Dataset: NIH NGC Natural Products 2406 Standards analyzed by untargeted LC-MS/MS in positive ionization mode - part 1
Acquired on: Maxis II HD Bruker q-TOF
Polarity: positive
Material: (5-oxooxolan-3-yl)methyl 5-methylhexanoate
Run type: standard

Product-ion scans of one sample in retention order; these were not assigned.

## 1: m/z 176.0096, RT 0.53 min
+++ above 40% of base peak | 95.0089	104.0132
++ 10-40% | 86.0040	86.9942	96.0002	116.0054	125.0092
+ below 10% | 76.9978	77.9887	81.0302	105.0134	117.0003	125.1256	146.0113

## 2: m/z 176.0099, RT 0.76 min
+++ above 40% of base peak | 86.0032	95.0098	104.0151
++ 10-40% | 76.9995	95.9992	109.9862	116.0051	125.0105
+ below 10% | 78.9887	97.0058	97.9949	107.0033	136.9995	146.0078

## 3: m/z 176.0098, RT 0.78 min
+++ above 40% of base peak | 95.0095	104.0131
++ 10-40% | 77.9881	86.0049	96.0001	116.0054
+ below 10% | 76.9776	78.9925	86.9876	97.9949	105.0108	106.9958	117.9987	125.0117

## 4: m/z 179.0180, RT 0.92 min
+++ above 40% of base peak | 101.0041
++ 10-40% | 140.0117	143.9870
+ below 10% | 141.0096	142.9811	159.0117	176.9667

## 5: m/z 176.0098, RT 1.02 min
+++ above 40% of base peak | 95.0095
++ 10-40% | 104.0133	116.0043	146.0076
+ below 10% | 86.0029	86.9910	87.9967	96.0023	96.9990	97.9969	105.0134	108.9957	116.9937	125.0145

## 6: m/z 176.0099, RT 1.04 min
+++ above 40% of base peak | 86.0044	95.0098	104.0137
++ 10-40% | 76.9990	96.0014	97.0065	116.0053	125.0113	146.0039
+ below 10% | 86.9909	106.9906	108.0050	108.9965	120.0004

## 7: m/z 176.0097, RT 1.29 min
+++ above 40% of base peak | 86.0032	95.0094	104.0133
++ 10-40% | 86.9938	87.9910	107.0024	116.0062	146.0066
+ below 10% | 79.0192	94.8653	96.0093	118.0022	125.0103	134.0157

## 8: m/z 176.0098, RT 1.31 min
+++ above 40% of base peak | 95.0091	104.0146
++ 10-40% | 76.9973	86.0031	95.9995	107.0020	116.0048	125.0126
+ below 10% | 77.9888	97.0094	108.0007	108.9936	118.9487	129.0103

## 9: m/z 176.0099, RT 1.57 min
+++ above 40% of base peak | 86.0035	95.0097
++ 10-40% | 86.9948	96.0052	104.0148	116.0064
+ below 10% | 76.9998	77.9924	85.9367	86.0615	107.9942	118.9432	125.0105	146.0061

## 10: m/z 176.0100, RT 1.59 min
+++ above 40% of base peak | 86.0034	95.0094
++ 10-40% | 104.0151	116.0056	125.0096
+ below 10% | 73.9818	77.0021	86.9950	97.9974	99.0058	116.1027	116.9936	118.0019	146.0053

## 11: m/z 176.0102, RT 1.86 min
+++ above 40% of base peak | 86.0040	95.0098
++ 10-40% | 104.0155	116.0063
+ below 10% | 74.9753	86.9956	87.9980	95.0631	95.0936	95.9841	96.0054	105.0120	107.0040	125.0125

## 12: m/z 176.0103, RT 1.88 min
+++ above 40% of base peak | 86.0046	86.9971	95.0094	104.0140	116.0063
++ 10-40% | 76.9986	95.9993	106.9999	125.0100	146.0087
+ below 10% | 77.9906	87.9985	105.0021	107.9887

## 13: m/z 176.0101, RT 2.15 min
+++ above 40% of base peak | 86.0034	95.0102	116.0054
++ 10-40% | 86.9914	96.0095	104.0136	107.0004	125.0101	146.0064
+ below 10% | 76.9954	98.1302	99.0056	105.0156	108.0130

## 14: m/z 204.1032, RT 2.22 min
+++ above 40% of base peak | 130.0661	158.0607	174.0941	204.1041
++ 10-40% | 158.0094	159.0649
+ below 10% | 91.0547	107.0516	129.0376	129.0625	143.0707	146.0618	155.0606	174.0398

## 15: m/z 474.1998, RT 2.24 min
+++ above 40% of base peak | 131.0496
++ 10-40% | 103.0549	259.0986
+ below 10% | 132.0523	277.1103

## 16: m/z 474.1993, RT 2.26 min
+++ above 40% of base peak | 131.0499
++ 10-40% | 103.0560	259.0976	277.1078
+ below 10% | 132.0535	260.1010

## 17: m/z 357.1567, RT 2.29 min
+++ above 40% of base peak | 153.0916
++ 10-40% | 107.0498	111.0442	121.0653	122.0649
+ below 10% | 79.0187	91.0543	93.0688	105.0446	109.0651	119.0631	135.0830	136.0642	279.1645

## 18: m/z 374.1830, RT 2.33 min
+++ above 40% of base peak | 153.0924
++ 10-40% | 85.0277	107.0491	108.0616	111.0433	117.0779	121.0637	135.0818	329.0794
+ below 10% | 79.0548	105.0473	155.9815	163.0672	207.0610

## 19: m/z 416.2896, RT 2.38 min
+++ above 40% of base peak | 416.2870
++ 10-40% | 84.0473	130.0509	140.9855	147.0790	226.2236	270.2141	288.2332
+ below 10% | 76.0538	97.0267	135.1225	143.0469	271.2071	374.2692

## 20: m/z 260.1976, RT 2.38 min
+++ above 40% of base peak | 260.2014
++ 10-40% | 182.1543	218.1780
+ below 10% | 76.0519	98.1076	219.1792	242.1823

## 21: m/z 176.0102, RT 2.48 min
+++ above 40% of base peak | 86.0028	95.0105	104.0139	116.0061
++ 10-40% | 87.9986	96.0041	146.0092
+ below 10% | 76.9973	78.9861	86.0698	86.9819	105.0189	107.0016	125.0086

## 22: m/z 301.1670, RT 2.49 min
+++ above 40% of base peak | 195.1031	196.1069
++ 10-40% | 70.0376	105.0162	109.9058	156.0703	165.0460	183.0669	184.0698	284.1588
+ below 10% | 135.0803	140.1421	150.1330	167.1312

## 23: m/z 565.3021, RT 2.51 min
+++ above 40% of base peak | 195.1029	283.1560
++ 10-40% | 183.0661	265.1465	284.1594
+ below 10% | 107.0856	135.1179	139.0410	149.0950	153.0559	155.0718	196.1054	266.1469

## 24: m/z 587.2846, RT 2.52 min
+++ above 40% of base peak | 305.1378
++ 10-40% | 195.1060	205.0477	306.1410	307.1516
+ below 10% | 82.0282	215.1141	239.0345	250.9538	277.1686	301.1203	306.2206	335.6574	542.3599

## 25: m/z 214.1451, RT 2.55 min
+++ above 40% of base peak | 95.0090
++ 10-40% | 86.0017	104.0139	107.0027	116.0064	125.0129	146.0068
+ below 10% | 70.0660	75.9369	77.0008	96.0012	109.9880	137.0008	137.1381

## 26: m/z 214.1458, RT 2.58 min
+++ above 40% of base peak | 95.0091	104.0151	116.0068
++ 10-40% | 86.0044	106.9928	125.0117	146.0075
+ below 10% | 72.9896	87.9945	96.0007	99.0053	102.9495	115.8976	126.0072

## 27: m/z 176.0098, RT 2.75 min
+++ above 40% of base peak | 86.0036	95.0099	104.0138
++ 10-40% | 77.0019	86.9932	95.9979	116.0058	125.0124	146.0075
+ below 10% | 77.9878	116.1321	116.9978	118.9948	137.0009

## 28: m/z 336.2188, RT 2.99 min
+++ above 40% of base peak | 318.2067
++ 10-40% | 148.0754	150.0916	196.0977	222.1150	319.2072
+ below 10% | 91.0558	105.0454	149.0597	208.0979	223.1183	236.1294	262.1458	265.1834

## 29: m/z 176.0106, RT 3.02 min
+++ above 40% of base peak | 86.0031	86.9943	95.0083	104.0147
++ 10-40% | 95.9984	96.0111	105.0048	107.0008	116.0056	116.0970	118.0001	125.0098
+ below 10% | 116.9980	146.0100

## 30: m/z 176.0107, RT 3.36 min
+++ above 40% of base peak | 95.0100
++ 10-40% | 86.0044	104.0130	116.0067	146.0069
+ below 10% | 76.9958	77.9876	80.9988	86.9935	94.9698	105.0152	106.9988	117.0057	125.0160

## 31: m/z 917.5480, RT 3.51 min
+++ above 40% of base peak | 97.0658
++ 10-40% | 85.0289	85.0632	95.0481	111.0474	113.0597	145.0868	161.0820	273.1325	313.2196	331.2293	332.2337
+ below 10% | 475.3022	779.4440

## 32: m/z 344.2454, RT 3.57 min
+++ above 40% of base peak | 277.1808
++ 10-40% | 109.0279	295.1938
+ below 10% | 79.0557	81.0373	99.0805	105.0433	105.0694	129.0727	151.0770	203.0550	203.1821	221.1866	278.1868

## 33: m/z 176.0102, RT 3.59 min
+++ above 40% of base peak | 95.0093
++ 10-40% | 86.0043	86.9939	96.0076	104.0136	116.0065	125.0111	146.0078
+ below 10% | 76.9995	86.0743	90.9839	103.9959	107.0021	116.1221

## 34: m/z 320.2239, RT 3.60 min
+++ above 40% of base peak | 320.2227
++ 10-40% | 70.0657	148.0760	150.0921	196.0972	208.0978	236.1299	264.1613
+ below 10% | 96.0824	136.0753	153.0531	162.0901	180.0638	222.1120

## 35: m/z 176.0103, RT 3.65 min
+++ above 40% of base peak | 86.0043	95.0097	116.0059
++ 10-40% | 76.9995	104.0160	125.0120	146.0073
+ below 10% | 77.9714	78.0156	86.1112	105.0160	116.9988	126.0105	136.9976

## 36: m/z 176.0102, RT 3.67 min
+++ above 40% of base peak | 95.0090
++ 10-40% | 86.0047	104.0143	116.0068
+ below 10% | 76.9744	77.0032	77.9888	86.9957	91.8930	96.0029	118.9544	125.0085	126.0188	146.0093

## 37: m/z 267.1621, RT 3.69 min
+++ above 40% of base peak | 109.1024	179.1080
++ 10-40% | 81.0707	83.0148	95.0537	105.0435	121.1026	123.0459	137.0992	145.0691	151.1115	157.0493	161.0994
+ below 10% | 109.0649

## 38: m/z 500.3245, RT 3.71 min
+++ above 40% of base peak | 224.1658
++ 10-40% | 196.1724	197.1749	207.1344
+ below 10% | 95.0862	96.0508	107.0964	119.0891	128.1479	135.0476	137.1333	161.1349	177.1228	225.1650

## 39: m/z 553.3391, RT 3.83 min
+++ above 40% of base peak | 135.1179	199.1352	205.1214	223.1308	241.1416
++ 10-40% | 81.0327	81.0685	107.0873	131.0882	153.1296	159.1189	259.1677	277.1813	295.1939

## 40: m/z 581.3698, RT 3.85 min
+++ above 40% of base peak | 123.1146	223.1709	233.1561	251.1638	259.1669	269.1766
++ 10-40% | 149.0601	149.1324	150.1017	161.0978	167.0750	187.1480	205.1586	277.1810

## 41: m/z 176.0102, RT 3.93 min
+++ above 40% of base peak | 86.0057	95.0102	116.0061
++ 10-40% | 76.9989	86.9966	104.0155	146.0108
+ below 10% | 78.9862	87.1074	92.9028	95.0718	96.0072	106.9993	129.0077

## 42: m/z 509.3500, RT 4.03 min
+++ above 40% of base peak | 95.0863	301.1799	427.3257	473.3333
++ 10-40% | 81.0699	107.0893	117.0694	121.1001	131.0824	145.0990	147.0830	229.1560	381.3142	455.3202

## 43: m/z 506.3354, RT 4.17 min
+++ above 40% of base peak | 95.0862	131.0710	243.1593
++ 10-40% | 99.0441
+ below 10% | 93.0711	113.0428	117.0486	117.0694	121.0685	123.1220	135.0817	229.1498	243.0652	327.1762

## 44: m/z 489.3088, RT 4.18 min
+++ above 40% of base peak | 95.0861
++ 10-40% | 71.0493	93.0740	131.0688	132.0719	243.1630
+ below 10% | 87.0429	99.0419	105.0694	107.0859	193.1646	243.1057	261.1691	360.1603

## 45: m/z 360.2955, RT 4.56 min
+++ above 40% of base peak | 79.0219	282.2800
++ 10-40% | 97.1006	109.1022	149.1331	247.2450	283.2823
+ below 10% | 81.0677	83.0866	95.0875	96.0831	100.0788	135.1168	183.1703

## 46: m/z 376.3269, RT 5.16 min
+++ above 40% of base peak | 79.0223	298.3110
++ 10-40% | 298.2711	299.3135
+ below 10% | 81.0128	147.0811	196.1210	228.2368

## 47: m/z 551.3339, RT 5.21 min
+++ above 40% of base peak | 249.0688	305.1327	361.1918	473.3180
++ 10-40% | 246.1828	306.1371	417.2631	418.2590
+ below 10% | 97.0070	147.1169	249.0389	266.8212	331.2368	362.2006

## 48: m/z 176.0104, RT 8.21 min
+++ above 40% of base peak | 95.0101
++ 10-40% | 86.0048	86.9944	95.9975	104.0144	116.0073
+ below 10% | 76.9998	77.9887	97.9943	107.0001	109.9857	117.0043	125.0115	132.0859
